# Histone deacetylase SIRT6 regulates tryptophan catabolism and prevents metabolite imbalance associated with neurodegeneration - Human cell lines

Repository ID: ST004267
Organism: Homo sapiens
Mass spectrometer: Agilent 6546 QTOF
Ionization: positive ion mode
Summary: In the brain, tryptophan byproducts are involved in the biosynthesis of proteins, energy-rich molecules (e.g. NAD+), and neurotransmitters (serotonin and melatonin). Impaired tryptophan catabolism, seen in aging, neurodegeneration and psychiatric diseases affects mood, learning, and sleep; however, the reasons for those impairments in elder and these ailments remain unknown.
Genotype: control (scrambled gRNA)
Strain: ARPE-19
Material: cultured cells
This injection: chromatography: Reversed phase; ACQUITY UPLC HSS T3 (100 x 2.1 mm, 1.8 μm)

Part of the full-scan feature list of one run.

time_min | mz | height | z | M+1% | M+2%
7.09 | 877.606 | 2.0e4 | 1 | 77 | -
7.09 | 877.457 | 1.9e4 | - | - | -
7.09 | 659.581 | 1.9e4 | - | - | -
7.09 | 677.029 | 1.9e4 | - | - | -
7.09 | 711.939 | 1.8e4 | - | - | -
7.09 | 950.021 | 1.7e4 | - | - | -
7.09 | 950.307 | 1.6e4 | - | - | -
7.12 | 247.144 | 1.4e5 | - | - | -
7.12 | 247.111 | 9.0e4 | - | - | -
7.12 | 872.894 | 7.3e4 | - | - | -
7.12 | 192.174 | 5.0e4 | - | - | -
7.12 | 185.078 | 4.0e4 | - | - | -
7.12 | 754.091 | 3.2e4 | - | - | -
7.12 | 916.763 | 2.9e4 | - | - | -
7.12 | 878.762 | 2.2e4 | - | - | -
7.12 | 950.163 | 1.7e4 | - | - | -
7.14 | 873.038 | 1.1e5 | - | - | -
7.14 | 917.481 | 7.2e4 | - | - | -
7.14 | 917.337 | 7.0e4 | - | - | -
7.14 | 917.195 | 6.7e4 | 1 | 31 | -
7.14 | 917.051 | 6.3e4 | 1 | 47 | -
7.14 | 917.623 | 5.2e4 | - | - | -
7.14 | 916.909 | 4.7e4 | 1 | 78 | -
7.14 | 917.765 | 4.5e4 | - | - | -
7.14 | 802.797 | 2.0e4 | - | - | -
7.14 | 802.921 | 2.0e4 | - | - | -
7.14 | 764.034 | 2.0e4 | - | - | -
7.14 | 802.672 | 1.8e4 | 2 | 80 | -
7.14 | 877.466 | 1.7e4 | - | - | -
7.16 | 263.141 | 7.9e4 | - | - | -
7.16 | 537.199 | 7.8e4 | - | - | -
7.16 | 764.413 | 7.4e4 | 2 | 106 | -
7.16 | 363.162 | 5.7e4 | - | - | -
7.16 | 764.288 | 5.3e4 | 1 | 58 | -
7.16 | 295.165 | 5.1e4 | - | - | -
7.16 | 268.152 | 3.2e4 | - | - | -
7.16 | 764.161 | 3.1e4 | - | - | -
7.16 | 228.101 | 3.0e4 | - | - | -
7.16 | 877.897 | 2.7e4 | - | - | -
7.16 | 378.132 | 2.6e4 | - | - | -
7.16 | 878.039 | 2.6e4 | 1 | 54 | -
7.16 | 878.185 | 2.5e4 | - | - | -
7.16 | 878.324 | 2.4e4 | - | - | -
7.16 | 877.750 | 2.3e4 | 1 | 66 | -
7.16 | 878.468 | 1.8e4 | - | - | -
7.16 | 712.082 | 1.7e4 | - | - | -
7.18 | 764.664 | 9.4e4 | 2 | 52 | -
7.18 | 764.789 | 9.4e4 | - | - | -
7.18 | 764.539 | 9.2e4 | 2 | 75 | -
7.20 | 190.107 | 1.4e5 | - | - | -
7.20 | 212.089 | 1.2e5 | - | - | -
7.20 | 329.149 | 9.9e4 | 1 | 21 | -
7.20 | 640.173 | 8.7e4 | - | - | -
7.20 | 259.114 | 3.9e4 | - | - | -
7.20 | 318.202 | 2.2e4 | - | - | -
7.20 | 304.211 | 1.8e4 | - | - | -
7.20 | 878.615 | 1.7e4 | - | - | -
7.22 | 208.133 | 1.1e5 | - | - | -
7.22 | 181.066 | 8.5e4 | 2 | 21 | -
7.22 | 433.204 | 7.0e4 | 1 | 23 | -
7.22 | 361.125 | 3.1e4 | - | - | -
7.22 | 360.212 | 2.9e4 | - | - | -
7.24 | 262.118 | 6.6e4 | - | - | -
7.24 | 117.091 | 2.5e4 | - | - | -
7.24 | 59.049 | 2.2e4 | - | - | -
7.24 | 187.073 | 2.1e4 | - | - | -
7.24 | 213.109 | 2.0e4 | - | - | -
7.24 | 160.133 | 1.6e4 | - | - | -
7.26 | 73.065 | 5.7e4 | - | - | -
7.26 | 270.133 | 3.5e4 | - | - | -
7.26 | 131.106 | 2.2e4 | - | - | -
7.26 | 155.106 | 1.7e4 | - | - | -
7.26 | 357.024 | 1.7e4 | - | - | -
7.28 | 388.253 | 1.0e5 | 1 | 22 | -
7.28 | 223.094 | 9.9e4 | - | - | -
7.28 | 288.191 | 6.7e4 | - | - | -
7.28 | 200.091 | 6.3e4 | - | - | -
7.28 | 302.207 | 5.8e4 | - | - | -
7.28 | 371.227 | 5.2e4 | - | - | -
7.28 | 409.183 | 3.7e4 | - | - | -
7.28 | 183.101 | 3.4e4 | - | - | -
7.28 | 276.134 | 3.3e4 | - | - | -
7.28 | 233.128 | 3.1e4 | - | - | -
7.28 | 231.170 | 3.1e4 | - | - | -
7.28 | 379.005 | 1.6e4 | - | - | -
7.30 | 328.223 | 2.9e4 | - | - | -
7.30 | 551.966 | 2.0e4 | - | - | -
7.30 | 86.096 | 1.9e4 | - | - | -
7.30 | 218.138 | 1.6e4 | - | - | -
7.32 | 421.174 | 5.1e4 | - | - | -
7.32 | 502.512 | 2.5e4 | - | - | -
7.32 | 502.261 | 2.3e4 | - | - | -
7.32 | 383.228 | 1.9e4 | - | - | -
7.32 | 141.958 | 1.8e4 | - | - | -
7.34 | 334.139 | 1.0e5 | 1 | 19 | -
7.34 | 422.158 | 7.2e4 | 1 | 21 | -
7.34 | 398.135 | 3.3e4 | - | - | -
7.34 | 628.376 | 3.3e4 | - | - | -
7.34 | 182.985 | 2.6e4 | - | - | -
7.34 | 332.217 | 2.0e4 | - | - | -
